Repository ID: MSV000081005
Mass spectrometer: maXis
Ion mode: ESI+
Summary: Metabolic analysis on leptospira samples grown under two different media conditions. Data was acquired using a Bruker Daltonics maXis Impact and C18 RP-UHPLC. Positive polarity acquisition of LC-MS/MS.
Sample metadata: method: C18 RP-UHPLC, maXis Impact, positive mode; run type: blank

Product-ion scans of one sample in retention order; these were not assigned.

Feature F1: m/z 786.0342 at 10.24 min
87.047 ... 41
145.091 ... 5
200.127 ... 5
203.133 ... 13
229.150 ... 4
261.177 ... 4
417.258 ... 4
475.297 ... 3
783.555 ... 4
786.035 ... 100

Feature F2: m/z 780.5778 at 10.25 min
87.046 ... 100
88.050 ... 7
117.095 ... 19
175.138 ... 12
200.128 ... 6
203.133 ... 34
233.183 ... 8
261.176 ... 13
355.077 ... 12
356.079 ... 7

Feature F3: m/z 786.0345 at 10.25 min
87.047 ... 43
145.090 ... 5
157.128 ... 5
200.127 ... 6
203.134 ... 12
261.178 ... 5
319.219 ... 4
417.255 ... 5
783.058 ... 5
786.035 ... 100

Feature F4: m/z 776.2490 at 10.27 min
223.070 ... 35
285.017 ... 21
299.070 ... 49
355.079 ... 100
356.079 ... 34
357.078 ... 18
359.037 ... 40
371.111 ... 39
372.111 ... 14
429.099 ... 23

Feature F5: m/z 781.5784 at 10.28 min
87.046 ... 36
223.070 ... 49
299.070 ... 49
301.067 ... 38
355.079 ... 88
356.079 ... 67
357.077 ... 100
358.078 ... 39
361.035 ... 39
373.108 ... 33

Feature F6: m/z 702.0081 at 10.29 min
99.084 ... 28
115.080 ... 27
117.094 ... 29
157.127 ... 100
215.170 ... 30
223.070 ... 24
299.068 ... 25
355.077 ... 30
698.464 ... 49
698.975 ... 57

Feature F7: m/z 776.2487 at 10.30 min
223.070 ... 43
285.016 ... 23
299.069 ... 55
355.079 ... 100
356.079 ... 34
357.077 ... 16
359.037 ... 37
360.037 ... 14
371.110 ... 35
429.098 ... 21

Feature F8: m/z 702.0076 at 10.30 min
99.082 ... 35
115.079 ... 16
117.094 ... 16
157.127 ... 100
175.137 ... 14
215.169 ... 12
355.078 ... 32
698.462 ... 30
699.005 ... 22
699.505 ... 17

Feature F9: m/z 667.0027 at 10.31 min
87.046 ... 46
115.078 ... 19
115.116 ... 56
117.093 ... 52
173.158 ... 100
175.138 ... 27
185.138 ... 21
231.200 ... 32
339.230 ... 17
507.430 ... 28

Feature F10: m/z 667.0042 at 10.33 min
87.046 ... 20
115.115 ... 57
117.095 ... 23
173.159 ... 100
174.163 ... 12
175.137 ... 19
231.203 ... 24
233.182 ... 15
289.245 ... 10
429.296 ... 12

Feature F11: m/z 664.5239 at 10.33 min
87.047 ... 15
115.115 ... 49
117.094 ... 37
173.159 ... 100
174.162 ... 10
175.139 ... 24
185.139 ... 11
231.201 ... 22
369.270 ... 10
661.505 ... 13

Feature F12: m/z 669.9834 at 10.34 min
87.047 ... 5
115.114 ... 8
117.095 ... 2
173.158 ... 12
185.139 ... 3
214.163 ... 3
231.201 ... 4
311.229 ... 2
371.247 ... 3
669.983 ... 100

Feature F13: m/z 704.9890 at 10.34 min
99.083 ... 11
157.127 ... 21
285.018 ... 8
299.070 ... 10
323.304 ... 11
355.078 ... 13
635.467 ... 26
636.467 ... 11
669.476 ... 8
704.985 ... 100

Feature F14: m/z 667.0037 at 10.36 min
87.045 ... 7
115.115 ... 59
117.094 ... 27
173.159 ... 100
174.162 ... 12
175.137 ... 14
214.159 ... 8
231.203 ... 20
233.181 ... 16
371.250 ... 11

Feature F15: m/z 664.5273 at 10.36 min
87.047 ... 9
115.114 ... 44
117.094 ... 25
173.159 ... 100
174.161 ... 12
175.136 ... 16
185.139 ... 10
231.202 ... 30
233.181 ... 14
661.504 ... 8

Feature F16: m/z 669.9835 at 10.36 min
87.047 ... 2
115.115 ... 6
117.094 ... 2
173.158 ... 14
185.139 ... 2
214.162 ... 2
231.202 ... 3
311.226 ... 2
371.247 ... 2
669.983 ... 100

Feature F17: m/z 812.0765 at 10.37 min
87.046 ... 100
117.094 ... 19
145.089 ... 16
175.138 ... 13
200.127 ... 13
203.133 ... 41
233.181 ... 17
261.177 ... 19
319.217 ... 10
812.070 ... 13

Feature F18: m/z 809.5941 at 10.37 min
87.046 ... 100
117.094 ... 23
145.089 ... 14
175.137 ... 11
200.128 ... 16
203.134 ... 31
204.136 ... 6
233.182 ... 10
261.177 ... 17
807.569 ... 8

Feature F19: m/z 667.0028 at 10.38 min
115.115 ... 67
117.094 ... 38
173.159 ... 100
174.161 ... 12
175.138 ... 14
185.139 ... 9
214.163 ... 11
231.202 ... 26
233.181 ... 11
371.251 ... 8

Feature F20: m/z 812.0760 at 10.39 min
87.046 ... 100
117.094 ... 17
145.090 ... 12
175.138 ... 10
200.128 ... 12
203.134 ... 35
229.150 ... 7
233.182 ... 8
261.176 ... 13
812.075 ... 9

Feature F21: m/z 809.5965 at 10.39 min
87.046 ... 100
117.094 ... 21
145.090 ... 14
175.137 ... 13
200.126 ... 14
203.134 ... 33
204.136 ... 5
233.181 ... 9
261.176 ... 14
417.255 ... 5

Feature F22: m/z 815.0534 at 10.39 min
81.032 ... 4
87.046 ... 41
145.090 ... 4
200.127 ... 6
203.133 ... 13
229.148 ... 4
261.176 ... 6
341.205 ... 4
812.575 ... 5
815.054 ... 100

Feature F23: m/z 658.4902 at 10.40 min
59.050 ... 12
87.048 ... 11
115.115 ... 58
117.094 ... 25
173.159 ... 100
175.140 ... 22
231.200 ... 20
429.303 ... 15
611.435 ... 13
654.954 ... 14

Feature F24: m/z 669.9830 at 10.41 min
87.046 ... 2
115.115 ... 6
117.094 ... 3
173.159 ... 12
174.163 ... 2
231.202 ... 2
311.227 ... 2
369.271 ... 1
429.290 ... 1
669.982 ... 100

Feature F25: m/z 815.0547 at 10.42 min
81.035 ... 4
87.046 ... 39
145.090 ... 6
200.128 ... 10
203.133 ... 13
229.150 ... 5
261.175 ... 6
417.252 ... 4
812.578 ... 4
815.054 ... 100

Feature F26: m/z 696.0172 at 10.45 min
87.047 ... 100
157.129 ... 49
173.159 ... 38
175.138 ... 36
199.209 ... 39
635.459 ... 66
669.476 ... 53
692.482 ... 35
692.815 ... 35
693.634 ... 41

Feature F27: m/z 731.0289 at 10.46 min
87.047 ... 29
99.083 ... 35
115.078 ... 19
117.093 ... 24
157.127 ... 100
175.139 ... 18
215.170 ... 22
727.489 ... 22
727.994 ... 42
728.497 ... 24

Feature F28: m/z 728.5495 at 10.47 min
87.046 ... 36
99.082 ... 12
117.095 ... 13
157.127 ... 100
158.131 ... 11
175.137 ... 15
177.122 ... 14
215.170 ... 28
233.180 ... 18
725.510 ... 10

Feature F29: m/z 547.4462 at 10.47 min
99.083 ... 4
351.271 ... 4
352.260 ... 5
545.376 ... 11
545.413 ... 13
547.446 ... 100

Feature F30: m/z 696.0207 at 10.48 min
87.047 ... 100
117.094 ... 73
173.158 ... 49
175.139 ... 50
203.133 ... 44
635.462 ... 58
636.470 ... 47
692.483 ... 49
693.484 ... 59
694.489 ... 40

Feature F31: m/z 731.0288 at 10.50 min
99.083 ... 20
115.080 ... 15
157.127 ... 100
175.138 ... 18
206.145 ... 14
215.168 ... 19
727.491 ... 32
727.995 ... 41
728.515 ... 17
729.002 ... 12

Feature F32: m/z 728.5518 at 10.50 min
87.046 ... 34
99.083 ... 17
115.078 ... 12
117.094 ... 35
157.127 ... 100
158.133 ... 11
175.138 ... 18
177.121 ... 21
215.167 ... 27
725.531 ... 11

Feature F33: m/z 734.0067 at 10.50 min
81.032 ... 4
99.082 ... 11
133.088 ... 4
157.128 ... 25
206.146 ... 4
273.214 ... 5
297.287 ... 4
711.003 ... 6
731.523 ... 7
734.008 ... 100

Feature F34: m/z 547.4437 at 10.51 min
545.374 ... 8
545.418 ... 10
547.444 ... 100

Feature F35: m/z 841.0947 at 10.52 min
87.047 ... 100
117.095 ... 24
145.089 ... 18
175.138 ... 18
200.128 ... 20
203.133 ... 50
229.148 ... 9
233.181 ... 11
261.176 ... 20
417.254 ... 10

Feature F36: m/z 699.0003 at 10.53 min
87.045 ... 4
115.114 ... 5
117.093 ... 4
157.128 ... 3
173.158 ... 13
185.141 ... 3
355.077 ... 4
429.287 ... 3
697.498 ... 6
699.001 ... 100

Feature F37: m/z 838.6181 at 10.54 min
87.046 ... 100
117.093 ... 26
145.089 ... 22
175.138 ... 19
200.128 ... 14
203.133 ... 42
261.177 ... 22
319.220 ... 11
836.591 ... 14
837.087 ... 13

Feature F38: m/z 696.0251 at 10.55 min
87.046 ... 21
115.115 ... 41
117.094 ... 36
173.158 ... 100
174.162 ... 9
175.138 ... 17
185.139 ... 9
214.162 ... 9
231.203 ... 16
233.179 ... 12

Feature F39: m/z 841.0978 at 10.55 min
87.046 ... 100
117.094 ... 13
145.090 ... 11
175.137 ... 14
200.128 ... 18
203.133 ... 42
229.151 ... 9
233.181 ... 8
261.178 ... 19
841.094 ... 11

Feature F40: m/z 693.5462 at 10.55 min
115.116 ... 47
117.094 ... 28
173.158 ... 100
174.161 ... 10
175.137 ... 14
185.139 ... 12
231.202 ... 25
233.182 ... 16
429.291 ... 11
691.478 ... 20

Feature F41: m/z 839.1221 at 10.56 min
87.046 ... 100
117.093 ... 15
145.090 ... 15
175.138 ... 14
200.128 ... 14
203.134 ... 32
229.149 ... 9
233.180 ... 10
261.177 ... 19
319.219 ... 8

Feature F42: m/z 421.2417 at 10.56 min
146.985 ... 42
221.063 ... 26
280.121 ... 48
321.153 ... 45
322.151 ... 13
351.212 ... 100
352.216 ... 62
353.221 ... 11
419.407 ... 12
421.240 ... 85

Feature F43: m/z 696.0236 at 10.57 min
115.115 ... 71
117.094 ... 31
173.158 ... 100
174.162 ... 15
175.139 ... 13
185.139 ... 17
214.161 ... 9
231.202 ... 21
233.181 ... 14
243.185 ... 8

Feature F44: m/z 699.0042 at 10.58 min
115.115 ... 6
117.094 ... 4
173.159 ... 14
174.162 ... 2
185.139 ... 2
214.163 ... 1
231.202 ... 3
371.253 ... 1
429.292 ... 2
699.003 ... 100

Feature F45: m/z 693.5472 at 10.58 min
115.115 ... 55
117.094 ... 29
173.158 ... 100
175.137 ... 14
185.140 ... 9
214.160 ... 14
231.202 ... 20
233.182 ... 11
289.245 ... 9
691.478 ... 8

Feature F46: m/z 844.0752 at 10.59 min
81.033 ... 5
87.046 ... 31
145.091 ... 4
200.128 ... 11
203.133 ... 17
229.149 ... 6
261.174 ... 6
841.097 ... 6
841.597 ... 7
844.075 ... 100

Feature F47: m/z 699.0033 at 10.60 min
81.034 ... 1
115.115 ... 8
117.094 ... 2
173.158 ... 14
185.140 ... 2
214.161 ... 2
231.201 ... 3
369.267 ... 1
429.291 ... 2
699.003 ... 100

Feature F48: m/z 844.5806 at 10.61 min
87.046 ... 56
99.082 ... 8
145.090 ... 6
200.127 ... 12
203.133 ... 18
229.145 ... 7
258.169 ... 9
841.099 ... 7
841.590 ... 13
844.578 ... 100

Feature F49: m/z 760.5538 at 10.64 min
99.084 ... 25
115.078 ... 17
117.095 ... 35
157.126 ... 100
173.160 ... 21
175.137 ... 26
177.122 ... 16
215.168 ... 17
757.015 ... 38
757.511 ... 39

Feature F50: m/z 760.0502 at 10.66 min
87.047 ... 20
99.082 ... 26
117.093 ... 25
157.127 ... 100
173.160 ... 15
175.139 ... 14
215.169 ... 26
756.514 ... 49
757.009 ... 47
757.520 ... 22

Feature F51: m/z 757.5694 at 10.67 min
87.046 ... 16
99.083 ... 14
117.095 ... 17
157.127 ... 100
158.130 ... 14
175.136 ... 18
215.170 ... 12
233.184 ... 12
273.214 ... 9
429.292 ... 7

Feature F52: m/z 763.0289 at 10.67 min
87.046 ... 9
99.083 ... 7
115.079 ... 7
157.126 ... 21
177.126 ... 7
206.143 ... 6
215.170 ... 6
323.297 ... 7
429.296 ... 9
763.030 ... 100

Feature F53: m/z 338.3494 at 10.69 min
134.101 ... 100
266.198 ... 18
267.203 ... 21

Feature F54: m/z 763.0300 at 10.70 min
99.084 ... 9
115.078 ... 5
117.093 ... 5
157.127 ... 31
173.158 ... 9
175.137 ... 4
177.124 ... 9
215.167 ... 5
429.283 ... 5
763.028 ... 100

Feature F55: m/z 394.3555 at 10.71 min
134.100 ... 14
135.103 ... 3
322.262 ... 5
323.268 ... 5
324.267 ... 2
379.324 ... 3
394.356 ... 100

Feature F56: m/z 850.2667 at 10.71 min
223.069 ... 24
299.070 ... 34
355.079 ... 100
356.079 ... 30
357.075 ... 19
359.037 ... 30
371.110 ... 45
372.111 ... 16
429.098 ... 27
445.132 ... 14

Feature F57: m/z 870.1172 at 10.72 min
87.046 ... 100
117.095 ... 20
145.090 ... 16
175.139 ... 13
200.127 ... 18
203.133 ... 50
229.150 ... 16
233.182 ... 14
261.174 ... 16
870.117 ... 14

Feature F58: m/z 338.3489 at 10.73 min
134.099 ... 100
266.200 ... 31
267.201 ... 31

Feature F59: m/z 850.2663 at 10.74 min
223.069 ... 28
285.016 ... 15
299.069 ... 39
355.078 ... 100
356.079 ... 35
357.077 ... 19
359.037 ... 33
371.109 ... 38
372.111 ... 14
429.098 ... 23

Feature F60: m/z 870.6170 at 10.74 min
87.046 ... 100
117.093 ... 16
145.088 ... 12
175.137 ... 11
200.127 ... 12
203.133 ... 40
258.170 ... 7
261.176 ... 17
319.218 ... 8
870.619 ... 13

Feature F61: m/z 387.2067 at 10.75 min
244.071 ... 9
272.101 ... 6
273.081 ... 6
283.161 ... 13
341.203 ... 22
342.206 ... 8
385.263 ... 26
385.298 ... 13
387.207 ... 100

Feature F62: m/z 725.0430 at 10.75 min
87.046 ... 36
115.115 ... 60
117.094 ... 25
173.157 ... 100
175.139 ... 19
203.135 ... 19
231.203 ... 36
233.181 ... 28
663.492 ... 67
664.499 ... 47

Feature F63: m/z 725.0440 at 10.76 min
87.046 ... 43
115.113 ... 52
117.094 ... 39
173.158 ... 100
174.162 ... 15
175.139 ... 19
214.161 ... 18
231.200 ... 29
663.493 ... 23
664.499 ... 23

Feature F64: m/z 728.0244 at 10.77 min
87.046 ... 4
115.114 ... 7
117.095 ... 3
173.158 ... 16
185.138 ... 3
214.162 ... 4
663.491 ... 6
725.493 ... 3
726.514 ... 4
728.024 ... 100

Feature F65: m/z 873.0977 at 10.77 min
87.046 ... 32
117.094 ... 5
200.126 ... 10
203.133 ... 14
261.177 ... 5
475.296 ... 5
870.111 ... 8
870.617 ... 10
871.119 ... 6
873.095 ... 100

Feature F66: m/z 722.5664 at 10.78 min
87.046 ... 31
115.114 ... 58
117.094 ... 43
173.158 ... 100
175.137 ... 12
185.138 ... 15
231.202 ... 23
233.180 ... 12
663.495 ... 31
664.498 ... 17

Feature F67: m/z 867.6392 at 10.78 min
87.046 ... 100
99.082 ... 12
117.094 ... 23
145.090 ... 26
175.138 ... 21
200.126 ... 20
203.132 ... 51
233.181 ... 19
261.174 ... 18
399.242 ... 10

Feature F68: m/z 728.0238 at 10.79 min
81.032 ... 3
87.045 ... 4
115.113 ... 10
117.095 ... 4
173.158 ... 14
214.160 ... 2
231.202 ... 4
663.495 ... 3
726.519 ... 2
728.025 ... 100

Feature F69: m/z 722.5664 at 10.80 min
87.046 ... 11
115.114 ... 48
117.093 ... 35
173.158 ... 100
175.138 ... 19
185.140 ... 16
214.160 ... 16
231.201 ... 25
233.178 ... 15
289.242 ... 11

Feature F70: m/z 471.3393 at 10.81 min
171.015 ... 8
468.373 ... 7
469.362 ... 6
469.393 ... 8
471.338 ... 100

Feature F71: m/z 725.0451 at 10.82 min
87.046 ... 8
115.115 ... 50
117.094 ... 22
173.158 ... 100
174.160 ... 10
175.138 ... 14
185.139 ... 14
214.161 ... 12
231.202 ... 31
233.182 ... 14

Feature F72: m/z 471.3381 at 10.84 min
469.322 ... 12
469.406 ... 5
471.339 ... 100

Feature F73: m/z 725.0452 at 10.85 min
87.046 ... 11
115.114 ... 74
117.094 ... 33
173.158 ... 100
174.160 ... 10
175.138 ... 13
185.140 ... 18
214.161 ... 15
231.201 ... 24
233.181 ... 14

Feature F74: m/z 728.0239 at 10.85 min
115.115 ... 8
117.094 ... 2
173.158 ... 14
174.162 ... 2
185.141 ... 3
214.162 ... 3
231.202 ... 4
311.230 ... 2
429.295 ... 2
728.025 ... 100

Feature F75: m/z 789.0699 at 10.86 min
87.047 ... 16
99.083 ... 20
115.079 ... 14
117.093 ... 19
157.127 ... 100
175.137 ... 15
206.145 ... 17
785.530 ... 30
786.039 ... 41
786.536 ... 36

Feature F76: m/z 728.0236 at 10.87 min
87.045 ... 2
115.114 ... 9
117.094 ... 3
173.158 ... 15
174.161 ... 2
185.140 ... 4
214.161 ... 2
231.202 ... 4
289.242 ... 2
728.025 ... 100

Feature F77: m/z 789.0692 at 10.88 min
87.046 ... 21
99.083 ... 19
115.078 ... 16
117.095 ... 21
157.126 ... 100
215.169 ... 14
785.535 ... 27
786.030 ... 40
786.538 ... 21
787.037 ... 15

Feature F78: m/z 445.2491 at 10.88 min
338.345 ... 9
341.203 ... 13
399.242 ... 30
443.305 ... 17
443.344 ... 43
445.252 ... 100

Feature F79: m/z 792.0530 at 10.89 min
87.047 ... 7
99.084 ... 5
115.076 ... 8
157.127 ... 27
158.130 ... 6
177.126 ... 5
206.147 ... 6
727.533 ... 5
728.028 ... 8
792.047 ... 100

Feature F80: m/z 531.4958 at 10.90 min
528.439 ... 4
529.421 ... 7
529.554 ... 7
531.495 ... 100

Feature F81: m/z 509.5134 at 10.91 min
226.221 ... 18
253.270 ... 14
254.253 ... 100
255.257 ... 21
271.282 ... 21
281.303 ... 16
282.287 ... 74
283.290 ... 23
299.316 ... 17
310.314 ... 8

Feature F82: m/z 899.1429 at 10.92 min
81.032 ... 13
87.046 ... 100
117.093 ... 25
145.091 ... 14
157.127 ... 12
175.140 ... 13
200.127 ... 19
203.133 ... 48
261.175 ... 13
899.135 ... 20

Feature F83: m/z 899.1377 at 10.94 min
87.046 ... 100
117.094 ... 11
145.090 ... 16
175.140 ... 13
200.130 ... 17
203.132 ... 27
233.182 ... 11
261.178 ... 18
319.215 ... 11
899.130 ... 13

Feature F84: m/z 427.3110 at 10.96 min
425.325 ... 6
425.360 ... 5
427.311 ... 100

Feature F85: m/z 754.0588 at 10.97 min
87.046 ... 89
115.114 ... 67
117.094 ... 43
133.093 ... 25
173.158 ... 100
175.136 ... 42
231.202 ... 28
243.183 ... 21
751.206 ... 28
751.524 ... 35

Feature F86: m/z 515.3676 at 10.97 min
513.349 ... 6
513.425 ... 9
515.364 ... 100

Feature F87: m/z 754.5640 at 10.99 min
87.045 ... 66
115.115 ... 70
117.093 ... 55
157.126 ... 31
173.157 ... 100
175.137 ... 26
185.139 ... 36
231.200 ... 25
233.176 ... 31
429.285 ... 24

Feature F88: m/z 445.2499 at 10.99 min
338.346 ... 4
341.203 ... 5
399.244 ... 30
443.341 ... 49
445.248 ... 100

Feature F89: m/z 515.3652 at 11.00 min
513.348 ... 5
513.417 ... 11
515.363 ... 100

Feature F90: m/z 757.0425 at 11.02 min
87.045 ... 6
115.115 ... 6
117.093 ... 5
173.158 ... 16
174.162 ... 4
214.159 ... 4
231.199 ... 6
691.522 ... 14
692.530 ... 4
757.043 ... 100

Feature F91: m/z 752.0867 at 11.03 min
87.045 ... 27
115.114 ... 67
117.094 ... 37
173.158 ... 100
174.159 ... 16
175.135 ... 23
214.161 ... 13
231.202 ... 40
233.177 ... 16
691.525 ... 32

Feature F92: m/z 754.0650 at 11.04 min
87.046 ... 10
115.115 ... 28
117.093 ... 25
173.158 ... 100
174.161 ... 10
175.137 ... 17
185.139 ... 9
214.160 ... 13
231.200 ... 20
233.180 ... 12

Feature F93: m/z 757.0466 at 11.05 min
115.114 ... 10
173.159 ... 19
174.161 ... 3
185.140 ... 5
214.161 ... 5
231.201 ... 4
429.290 ... 4
691.528 ... 9
755.528 ... 3
757.045 ... 100

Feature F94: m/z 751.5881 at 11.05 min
87.046 ... 17
115.114 ... 62
117.094 ... 26
173.158 ... 100
175.136 ... 14
185.139 ... 21
231.201 ... 36
233.178 ... 14
243.183 ... 17
691.519 ... 20

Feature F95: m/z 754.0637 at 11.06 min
87.047 ... 12
115.114 ... 63
117.093 ... 34
173.158 ... 100
174.161 ... 12
175.137 ... 13
185.138 ... 18
214.161 ... 12
231.200 ... 27
233.182 ... 13

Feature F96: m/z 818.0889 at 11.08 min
99.083 ... 32
117.094 ... 28
157.126 ... 100
206.147 ... 20
215.169 ... 22
814.550 ... 48
815.053 ... 72
815.553 ... 38
816.061 ... 26
818.083 ... 24

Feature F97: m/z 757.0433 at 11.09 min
115.114 ... 6
117.093 ... 3
173.157 ... 15
174.160 ... 2
185.139 ... 3
214.160 ... 3
231.202 ... 4
289.245 ... 2
429.291 ... 2
757.042 ... 100

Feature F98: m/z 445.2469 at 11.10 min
341.200 ... 9
399.243 ... 20
443.341 ... 44
445.250 ... 100

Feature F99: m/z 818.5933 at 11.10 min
81.033 ... 22
99.081 ... 40
117.091 ... 24
157.126 ... 100
175.139 ... 20
177.125 ... 27
215.168 ... 24
815.045 ... 62
815.562 ... 33
816.062 ... 23

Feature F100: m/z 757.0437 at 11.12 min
87.046 ... 2
115.114 ... 9
117.094 ... 3
173.157 ... 17
174.161 ... 2
185.138 ... 4
214.160 ... 3
231.201 ... 4
243.181 ... 2
757.042 ... 100
